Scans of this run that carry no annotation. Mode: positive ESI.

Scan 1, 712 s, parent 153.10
"Peak m/z","RelativeIntensity"
"79.9167","42"
"83.9496","368"
"88.9167","43"
"105.0301","108"
"107.0435","138"
"109.1177","93"
"110.0000","40"
"111.1136","106"
"120.9576","236"
"124.9177","216"
"134.9922","999"
"138.9662","98"

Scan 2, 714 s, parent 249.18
"Peak m/z","RelativeIntensity"
"160.9583","32"
"164.9939","33"
"173.0516","39"
"174.9346","123"
"187.0584","31"
"189.0132","119"
"191.1000","40"
"192.9278","38"
"203.0020","63"
"207.0142","64"
"213.0041","42"
"231.0522","999"

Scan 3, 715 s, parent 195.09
"Peak m/z","RelativeIntensity"
"88.9451","97"
"106.9474","76"
"110.9347","66"
"125.0692","71"
"132.8993","199"
"134.9604","83"
"137.0398","67"
"137.9168","999"
"138.8662","111"
"149.0605","259"
"152.9216","39"
"159.1328","64"
"162.9944","202"
"166.8585","916"
"176.9039","857"
"178.0786","48"
"179.8846","56"

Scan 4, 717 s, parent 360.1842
"Peak m/z","RelativeIntensity"
"66.0772","263"
"66.9497","271"
"83.0752","281"
"113.9973","252"
"131.1339","240"
"197.1904","999"
"252.0440","240"
"284.2741","276"
"326.1502","487"
"347.0206","270"

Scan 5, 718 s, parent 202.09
"Peak m/z","RelativeIntensity"
"101.9575","37"
"124.0135","257"
"131.9135","131"
"138.1672","31"
"143.9570","31"
"145.9029","999"
"157.9943","35"
"158.9991","65"
"160.0989","95"
"170.1263","68"
"173.9791","120"
"183.9509","250"

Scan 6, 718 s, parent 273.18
"Peak m/z","RelativeIntensity"
"109.0800","90"
"123.0259","58"
"125.1657","51"
"178.9920","248"
"189.0447","71"
"197.0312","499"
"199.0613","77"
"208.9687","59"
"211.0051","52"
"213.0280","139"
"214.9243","104"
"217.0726","58"
"227.1049","269"
"228.1702","54"
"229.0275","133"
"230.8824","193"
"237.0139","84"
"241.0570","166"
"245.0098","94"
"255.0269","999"
"256.1032","69"
"258.0377","104"

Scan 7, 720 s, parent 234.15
"Peak m/z","RelativeIntensity"
"90.9903","149"
"104.9216","37"
"109.9163","36"
"112.9715","52"
"114.0645","94"
"118.9865","48"
"122.1283","44"
"146.0490","140"
"147.9342","153"
"159.9559","88"
"174.0428","58"
"175.0179","110"
"176.0919","79"
"178.0520","109"
"188.0421","273"
"190.1443","37"
"190.9456","193"
"192.1179","390"
"202.0054","45"
"205.9600","244"
"216.0112","533"
"216.9946","999"

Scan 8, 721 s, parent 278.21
"Peak m/z","RelativeIntensity"
"141.1676","43"
"162.9316","111"
"166.1314","44"
"176.1151","51"
"177.9934","53"
"181.0145","52"
"190.9637","127"
"193.1903","88"
"209.9513","317"
"218.9228","59"
"221.0227","59"
"222.0100","568"
"232.0607","85"
"233.0804","91"
"234.0663","60"
"235.0015","152"
"236.0056","999"
"246.0677","139"
"249.0768","85"
"250.0814","203"
"260.0092","489"
"261.0139","165"

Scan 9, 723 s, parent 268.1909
"Peak m/z","RelativeIntensity"
"123.8931","121"
"139.0849","85"
"152.9603","122"
"162.0482","152"
"169.8127","75"
"177.1460","87"
"180.8136","80"
"183.0872","228"
"185.0149","64"
"191.0010","219"
"197.9806","200"
"209.0347","84"
"211.9706","999"
"221.8828","102"
"226.0538","209"
"233.0846","230"
"236.0405","253"
"237.0526","115"
"240.0575","235"
"250.0273","722"
"251.0568","400"
"252.9713","120"

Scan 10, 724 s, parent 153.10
"Peak m/z","RelativeIntensity"
"83.9816","373"
"95.1133","100"
"96.9629","116"
"99.1153","91"
"109.0214","500"
"111.0064","209"
"120.8575","999"
"122.8745","123"
"124.9476","276"
"135.0685","988"
"135.8229","163"
"138.8333","61"

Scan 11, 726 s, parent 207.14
"Peak m/z","RelativeIntensity"
"88.9744","406"
"90.9242","47"
"106.9429","125"
"108.9266","47"
"119.0219","103"
"120.9661","43"
"123.0936","40"
"129.0114","186"
"131.8669","90"
"133.0158","473"
"144.9263","276"
"147.0504","38"
"149.0550","81"
"150.9270","979"
"160.9670","280"
"162.9220","99"
"165.0771","578"
"171.0074","49"
"174.9456","124"
"178.9450","174"
"188.9242","999"
"191.9833","46"

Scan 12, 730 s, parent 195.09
"Peak m/z","RelativeIntensity"
"89.0635","84"
"120.8876","52"
"123.0774","40"
"124.8718","30"
"133.0827","154"
"134.9701","84"
"135.9866","64"
"136.9461","52"
"137.8775","999"
"138.8952","35"
"149.1461","254"
"153.0422","118"
"158.9515","32"
"162.8415","160"
"164.9559","72"
"166.9255","522"
"176.9507","709"
"178.0569","32"
"179.8841","104"

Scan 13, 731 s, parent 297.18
"Peak m/z","RelativeIntensity"
"144.9597","109"
"195.1101","72"
"201.1102","152"
"209.1177","132"
"211.0174","63"
"221.1162","59"
"227.0542","48"
"233.1049","78"
"237.1040","143"
"239.1838","83"
"241.0970","52"
"249.1370","56"
"250.0004","49"
"251.0146","634"
"253.0150","119"
"255.0281","60"
"261.0837","63"
"265.2505","57"
"269.0152","59"
"278.9294","999"
"280.0091","173"
"282.1009","131"

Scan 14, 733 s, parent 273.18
"Peak m/z","RelativeIntensity"
"99.8636","521"
"100.8823","258"
"179.0023","69"
"197.0247","101"
"213.0229","57"
"226.9340","143"
"230.9672","42"
"241.0034","61"
"245.1907","32"
"255.0502","999"
"256.1715","32"

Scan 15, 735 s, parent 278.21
"Peak m/z","RelativeIntensity"
"185.0123","42"
"200.8531","112"
"204.0949","125"
"209.8558","218"
"221.8672","75"
"231.9369","38"
"234.1469","44"
"236.1746","127"
"246.0177","157"
"250.1559","102"
"260.0005","999"
"260.7822","53"

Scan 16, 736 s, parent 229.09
"Peak m/z","RelativeIntensity"
"104.9428","210"
"116.9702","49"
"150.9010","999"
"154.9825","49"
"158.9750","33"
"169.0686","35"
"172.9903","215"
"183.2068","55"
"184.9018","59"
"186.9265","62"
"197.0769","58"
"201.0709","104"
"211.0127","497"
"212.0047","62"

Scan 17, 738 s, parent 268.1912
"Peak m/z","RelativeIntensity"
"121.9381","133"
"123.9656","99"
"159.1854","51"
"182.9520","320"
"188.0561","52"
"192.9039","45"
"193.9674","151"
"198.2417","45"
"207.1142","43"
"208.0041","96"
"212.0522","68"
"220.1001","74"
"222.1168","174"
"226.0225","48"
"233.0487","208"
"236.1174","152"
"236.9848","179"
"238.1960","62"
"240.0970","120"
"249.9605","620"
"250.9269","999"
"252.8814","86"

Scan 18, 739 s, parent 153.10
"Peak m/z","RelativeIntensity"
"68.9571","66"
"83.0298","56"
"83.9890","220"
"94.9431","326"
"107.0242","136"
"108.9062","162"
"120.8970","999"
"134.9795","639"
"138.9563","59"

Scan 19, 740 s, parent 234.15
"Peak m/z","RelativeIntensity"
"94.9234","47"
"146.0571","68"
"148.0569","86"
"149.1918","33"
"158.9469","32"
"159.9471","85"
"163.9294","35"
"174.0942","46"
"175.0528","168"
"176.0222","56"
"177.9328","206"
"188.0247","238"
"192.0760","162"
"203.9513","37"
"205.9937","159"
"216.0038","549"
"216.9399","999"

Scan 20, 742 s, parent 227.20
"Peak m/z","RelativeIntensity"
"123.1192","37"
"126.9739","35"
"134.9928","35"
"142.9033","43"
"157.0902","43"
"158.8853","107"
"162.9864","44"
"170.9104","189"
"181.0210","121"
"183.0854","62"
"183.9299","47"
"185.0233","210"
"191.0426","83"
"195.1056","107"
"199.0759","193"
"208.9503","999"
"211.9343","40"

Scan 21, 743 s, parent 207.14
"Peak m/z","RelativeIntensity"
"71.9777","81"
"89.0015","193"
"109.0130","50"
"119.0191","45"
"122.9977","67"
"129.0319","81"
"131.9799","34"
"132.9079","345"
"137.0495","56"
"145.1512","166"
"146.9106","313"
"148.9458","155"
"150.9637","556"
"161.1401","95"
"163.1200","88"
"165.0388","257"
"174.8332","149"
"179.1743","147"
"189.0019","999"
"191.9162","89"

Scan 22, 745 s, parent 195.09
"Peak m/z","RelativeIntensity"
"88.9214","167"
"109.0531","49"
"109.9494","39"
"110.9599","64"
"118.9089","40"
"123.0376","45"
"124.9604","56"
"131.0554","46"
"132.9083","75"
"134.9523","274"
"137.0092","78"
"137.9247","999"
"138.9573","42"
"149.0039","190"
"151.0142","121"
"152.1943","81"
"153.0162","103"
"159.0538","64"
"162.9252","330"
"167.0139","536"
"176.9228","974"
"179.9457","177"

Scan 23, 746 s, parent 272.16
"Peak m/z","RelativeIntensity"
"99.8897","998"
"103.9005","64"
"111.9391","31"
"173.0526","50"
"174.9655","39"
"198.9813","189"
"212.0325","62"
"215.9934","50"
"226.0659","35"
"229.9990","164"
"254.0567","999"
"255.0511","118"

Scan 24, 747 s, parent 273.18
"Peak m/z","RelativeIntensity"
"99.9342","42"
"188.9040","50"
"197.0218","144"
"199.0026","37"
"210.9669","32"
"213.0332","83"
"215.0269","73"
"217.0426","79"
"227.0868","117"
"229.0762","53"
"231.0859","69"
"237.1637","74"
"241.0523","47"
"243.0881","77"
"245.0960","62"
"255.0606","999"
"255.9714","58"
"258.0073","31"

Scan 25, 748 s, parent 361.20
"Peak m/z","RelativeIntensity"
"83.0739","62"
"93.9658","56"
"94.0833","57"
"110.8503","59"
"117.0414","62"
"155.8433","84"
"179.1794","188"
"197.1903","617"
"213.0984","57"
"245.2925","69"
"361.1995","999"

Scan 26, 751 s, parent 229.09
"Peak m/z","RelativeIntensity"
"104.9542","126"
"116.9480","60"
"150.9014","999"
"154.8711","108"
"159.0180","34"
"169.0276","54"
"170.9572","49"
"173.0227","360"
"185.0589","80"
"187.0345","116"
"193.0992","65"
"197.0284","86"
"199.0882","64"
"201.0141","82"
"210.9214","641"
"212.0847","115"

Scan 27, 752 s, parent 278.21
"Peak m/z","RelativeIntensity"
"179.1044","33"
"192.9664","37"
"200.9460","144"
"203.9660","35"
"209.9893","348"
"217.9662","37"
"219.0083","33"
"222.1638","52"
"231.8548","105"
"233.0655","58"
"236.0901","194"
"242.1379","49"
"243.1732","41"
"245.9078","233"
"249.1296","49"
"250.0819","47"
"250.9774","35"
"260.0593","999"
"261.0187","150"
"262.9413","105"

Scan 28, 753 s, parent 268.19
"Peak m/z","RelativeIntensity"
"115.9335","61"
"123.9835","44"
"125.9510","67"
"130.9519","41"
"134.0504","47"
"156.9718","41"
"171.0602","55"
"183.0514","305"
"194.0573","61"
"209.0074","103"
"212.1520","60"
"218.1277","67"
"222.1294","146"
"222.9578","51"
"225.9248","87"
"233.1568","210"
"236.0879","93"
"239.2371","62"
"240.1303","60"
"249.9893","318"
"250.9890","999"
"253.0437","106"

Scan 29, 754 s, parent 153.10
"Peak m/z","RelativeIntensity"
"81.0000","36"
"83.9178","164"
"109.0064","195"
"120.9682","957"
"121.9576","95"
"124.9943","213"
"134.9656","999"
"136.0617","173"
"139.0311","111"

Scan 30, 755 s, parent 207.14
"Peak m/z","RelativeIntensity"
"71.8906","68"
"88.9252","194"
"109.0468","34"
"118.8962","114"
"122.8995","52"
"125.0527","31"
"129.1511","120"
"132.9650","319"
"137.0119","94"
"145.0342","169"
"146.9513","249"
"149.0782","98"
"150.9348","528"
"160.9718","120"
"162.8882","67"
"164.9110","257"
"174.8657","93"
"179.0838","96"
"189.0060","999"
"191.9524","54"

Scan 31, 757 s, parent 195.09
"Peak m/z","RelativeIntensity"
"88.9179","122"
"96.9212","49"
"106.9568","83"
"110.9968","65"
"122.9743","36"
"125.0342","64"
"132.9592","117"
"134.9595","146"
"135.9969","95"
"137.8861","999"
"139.0236","76"
"149.0000","428"
"150.8665","102"
"151.9835","51"
"152.8962","228"
"159.0485","41"
"162.8744","344"
"165.0007","64"
"166.9790","209"
"176.9024","949"
"178.0421","62"
"179.9258","234"

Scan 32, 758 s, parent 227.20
"Peak m/z","RelativeIntensity"
"90.8953","71"
"130.9644","35"
"134.9551","39"
"139.0157","36"
"145.0126","50"
"152.9380","54"
"156.1667","34"
"156.8666","138"
"158.8261","211"
"169.9840","57"
"170.9467","242"
"173.0726","61"
"180.9879","211"
"183.0308","78"
"184.0482","51"
"184.9895","191"
"191.1494","120"
"195.0064","340"
"199.0737","181"
"208.9800","999"
"209.8791","57"
"212.1069","50"

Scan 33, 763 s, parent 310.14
"Peak m/z","RelativeIntensity"
"181.0064","32"
"210.8363","42"
"254.0736","63"
"264.0574","75"
"265.0778","109"
"266.0323","734"
"274.1818","30"
"275.1157","177"
"278.0477","191"
"281.9990","42"
"291.9915","718"
"293.0098","999"

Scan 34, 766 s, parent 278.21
"Peak m/z","RelativeIntensity"
"125.9612","44"
"166.1494","40"
"192.9702","108"
"196.0663","39"
"200.9399","131"
"209.8625","743"
"219.2125","38"
"222.1229","58"
"232.2265","93"
"233.0049","31"
"234.0612","67"
"235.1731","90"
"235.9843","999"
"242.1219","75"
"243.0342","67"
"245.9323","161"
"249.0768","40"
"250.1385","113"
"260.0523","683"
"260.9639","196"
"262.0013","83"
"263.0364","539"

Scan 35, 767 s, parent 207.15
"Peak m/z","RelativeIntensity"
"71.9739","203"
"88.9906","390"
"106.9939","72"
"108.9185","84"
"118.9516","109"
"121.0058","68"
"123.0472","108"
"132.0003","55"
"133.0191","579"
"136.9974","74"
"138.9962","63"
"145.0648","324"
"146.9108","182"
"149.0950","140"
"150.9458","970"
"161.0311","147"
"164.9192","343"
"174.9262","116"
"179.0182","276"
"189.0291","999"
"189.9696","57"
"192.0434","221"

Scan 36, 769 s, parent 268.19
"Peak m/z","RelativeIntensity"
"149.0429","38"
"150.0554","36"
"170.9938","69"
"182.9742","233"
"208.0566","38"
"222.0570","101"
"233.1155","81"
"235.9957","68"
"250.0246","315"
"251.0325","999"
"253.1074","49"

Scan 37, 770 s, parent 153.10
"Peak m/z","RelativeIntensity"
"95.0325","173"
"120.8322","999"
"124.1197","78"
"124.9812","712"
"134.8992","171"

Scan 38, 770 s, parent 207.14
"Peak m/z","RelativeIntensity"
"82.9497","65"
"88.8961","316"
"104.9544","52"
"119.1200","77"
"121.9550","54"
"122.9762","114"
"128.9326","74"
"132.8671","474"
"135.0896","55"
"137.1366","56"
"144.9487","187"
"147.0610","88"
"149.0018","179"
"150.9985","999"
"161.0046","110"
"163.0875","59"
"164.9625","346"
"171.0319","56"
"174.9741","171"
"178.9402","248"
"188.9165","826"
"191.9144","260"

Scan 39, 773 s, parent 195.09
"Peak m/z","RelativeIntensity"
"88.9298","175"
"106.9389","87"
"109.0429","43"
"110.0606","54"
"121.0040","44"
"123.0063","96"
"125.0500","56"
"133.0667","121"
"134.9922","137"
"137.0333","78"
"138.0159","796"
"139.0877","74"
"148.9640","218"
"151.0268","44"
"152.9440","193"
"162.9170","197"
"165.1890","57"
"167.0159","164"
"176.9067","999"
"178.0224","57"
"179.9190","140"

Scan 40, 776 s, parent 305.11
"Peak m/z","RelativeIntensity"
"152.9471","530"
"168.9036","999"
"259.0957","40"
"273.1053","32"
"277.0616","52"
"287.0127","328"

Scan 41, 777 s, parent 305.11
"Peak m/z","RelativeIntensity"
"64.0185","59"
"67.9566","59"
"89.0013","58"
"113.1220","65"
"125.9968","61"
"126.9424","63"
"153.1019","503"
"169.0792","999"
"209.2016","63"
"219.9245","53"
"272.3226","64"
"305.1081","710"

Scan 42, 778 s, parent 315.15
"Peak m/z","RelativeIntensity"
"154.1084","557"
"170.0855","999"
"186.1649","47"

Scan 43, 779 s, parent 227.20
"Peak m/z","RelativeIntensity"
"108.8966","86"
"127.0169","46"
"149.0159","51"
"156.9381","81"
"158.8901","151"
"164.8912","35"
"166.8685","69"
"170.9825","110"
"181.0246","113"
"183.0250","33"
"184.0086","81"
"185.0742","213"
"191.1374","134"
"194.9019","204"
"197.1872","38"
"198.9972","212"
"208.9894","999"
"212.1590","40"

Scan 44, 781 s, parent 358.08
"Peak m/z","RelativeIntensity"
"138.8308","98"
"173.8951","764"
"312.0573","400"
"322.9730","127"
"340.1163","372"
"341.0132","999"

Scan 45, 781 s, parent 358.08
"Peak m/z","RelativeIntensity"
"62.0119","49"
"75.9387","48"
"131.9984","55"
"138.9941","292"
"174.0905","85"
"358.0844","999"

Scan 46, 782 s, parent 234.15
"Peak m/z","RelativeIntensity"
"112.9833","30"
"145.8947","35"
"148.0309","82"
"160.0552","63"
"173.9877","34"
"174.9568","35"
"175.9025","31"
"177.0739","40"
"178.1677","47"
"188.1008","86"
"190.1878","31"
"191.0855","65"
"191.9654","305"
"206.0961","38"
"216.0108","220"
"216.9401","999"

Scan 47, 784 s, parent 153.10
"Peak m/z","RelativeIntensity"
"56.9653","57"
"72.9550","42"
"84.0366","104"
"88.9679","38"
"93.0648","120"
"94.9929","999"
"96.9524","456"
"107.0110","197"
"109.0185","738"
"111.0498","198"
"120.8839","616"
"125.0816","57"
"135.0125","472"
"135.9148","71"
"138.8458","71"

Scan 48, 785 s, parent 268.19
"Peak m/z","RelativeIntensity"
"84.0089","118"
"109.9987","663"
"123.9300","206"
"142.0525","105"
"150.1555","105"
"169.0563","152"
"170.9572","219"
"175.9006","213"
"182.9584","663"
"184.9441","445"
"192.9682","142"
"196.9521","158"
"212.0933","165"
"218.0896","189"
"222.0760","316"
"223.0415","121"
"225.0430","177"
"226.0142","174"
"240.2538","152"
"246.0876","114"
"250.0223","999"
"251.0615","725"

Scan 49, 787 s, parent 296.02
"Peak m/z","RelativeIntensity"
"214.0417","133"
"215.0494","999"
"250.0184","136"

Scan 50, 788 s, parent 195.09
"Peak m/z","RelativeIntensity"
"89.0437","97"
"96.8949","39"
"99.0595","32"
"121.0255","97"
"124.9978","136"
"133.0139","101"
"135.0038","81"
"136.0013","42"
"136.9473","108"
"137.9329","999"
"139.0217","148"
"149.0080","268"
"151.0033","40"
"152.8907","185"
"162.9025","219"
"165.0522","85"
"166.9859","205"
"176.9754","717"
"179.9173","57"

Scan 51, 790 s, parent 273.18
"Peak m/z","RelativeIntensity"
"189.1010","44"
"197.0524","58"
"199.0630","70"
"213.0529","65"
"215.0370","46"
"216.9590","87"
"225.1467","34"
"227.1249","97"
"229.0863","40"
"231.1417","33"
"237.0538","104"
"241.1431","65"
"242.9951","119"
"245.0494","61"
"255.0271","999"
"256.0776","60"

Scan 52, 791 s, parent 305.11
"Peak m/z","RelativeIntensity"
"152.9257","536"
"168.9084","999"
"241.1432","30"
"259.1144","31"
"261.0732","30"
"269.0689","35"
"273.0299","48"
"277.0242","72"
"287.0264","359"

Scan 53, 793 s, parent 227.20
"Peak m/z","RelativeIntensity"
"95.0027","30"
"111.0541","62"
"125.1334","37"
"126.9874","45"
"134.9068","36"
"150.9626","37"
"156.9706","78"
"158.8239","174"
"167.0309","57"
"169.0243","50"
"171.0946","213"
"177.1900","38"
"181.1051","68"
"184.0688","126"
"185.0395","206"
"191.0581","194"
"194.9811","252"
"199.0507","255"
"209.0824","999"
"209.8633","65"
"212.1636","67"

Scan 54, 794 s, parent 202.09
"Peak m/z","RelativeIntensity"
"113.9302","37"
"124.0195","75"
"131.9572","67"
"142.0034","57"
"145.0092","31"
"145.8817","999"
"156.9841","49"
"160.1007","121"
"169.9357","200"
"173.0728","55"
"174.0615","195"
"184.0685","295"
"184.9385","217"

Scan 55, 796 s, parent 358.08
"Peak m/z","RelativeIntensity"
"138.9418","34"
"173.9056","142"
"267.1837","7"
"294.1956","8"
"295.1133","7"
"311.3190","9"
"312.1513","20"
"322.1519","22"
"323.0875","49"
"326.9548","9"
"339.0850","5"
"340.0790","96"
"341.0317","145"
"358.0753","999"

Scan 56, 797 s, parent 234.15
"Peak m/z","RelativeIntensity"
"95.9719","44"
"112.9240","165"
"113.9307","35"
"119.9513","56"
"145.9182","101"
"148.0481","135"
"160.0491","121"
"174.1695","58"
"174.9438","75"
"176.0855","113"
"176.9950","46"
"178.0412","130"
"188.0648","120"
"190.1650","59"
"190.9899","229"
"192.0236","999"
"206.0247","171"
"215.9932","495"
"217.0120","812"

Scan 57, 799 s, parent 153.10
"Peak m/z","RelativeIntensity"
"58.9376","197"
"71.0257","42"
"83.9985","58"
"94.9832","999"
"106.9088","38"
"109.0171","885"
"120.9108","821"
"125.0673","61"
"134.9180","966"

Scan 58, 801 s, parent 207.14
"Peak m/z","RelativeIntensity"
"71.9647","71"
"83.0411","43"
"88.9351","173"
"94.9607","46"
"105.0225","47"
"106.9683","78"
"119.0106","93"
"122.9359","190"
"132.9348","489"
"135.0319","52"
"136.9187","77"
"144.9134","238"
"146.9434","218"
"149.0891","144"
"150.9066","811"
"161.0967","158"
"162.9165","88"
"164.9952","249"
"174.8568","180"
"179.0806","93"
"188.9861","999"
"192.0971","148"

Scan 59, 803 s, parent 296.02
"Peak m/z","RelativeIntensity"
"52.9589","35"
"59.0730","32"
"83.8854","33"
"88.9064","33"
"99.0097","33"
"131.0838","45"
"183.8578","32"
"193.0148","36"
"214.0415","145"
"215.0492","999"
"250.0186","142"
"254.9870","32"
"258.0410","32"

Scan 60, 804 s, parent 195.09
"Peak m/z","RelativeIntensity"
"85.9037","172"
"89.0045","110"
"95.0641","33"
"97.0661","105"
"106.9383","124"
"121.0878","71"
"125.1151","79"
"133.0199","142"
"134.8785","103"
"135.9530","90"
"137.1385","99"
"137.9236","845"
"138.9510","191"
"149.0334","386"
"150.9677","58"
"153.0689","84"
"165.0459","50"
"166.9974","215"
"177.0655","999"
"177.8606","77"
"180.0467","112"

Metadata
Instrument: LTQ Orbitrap XL
Preparation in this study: LC-HRMS/MS on LTQ Orbitrap XL, positive electrospray ionization mode.
Study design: Non-target screening of polar organic contaminants in Swiss wastewater effluent using high resolution MS/MS.
Run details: method: positive mode, LTQ Orbitrap XL; material: wastewater effluent
Dataset: Characterising Swiss Wastewater with HR-MS/MS 2014
Tags: Wastewater effluent
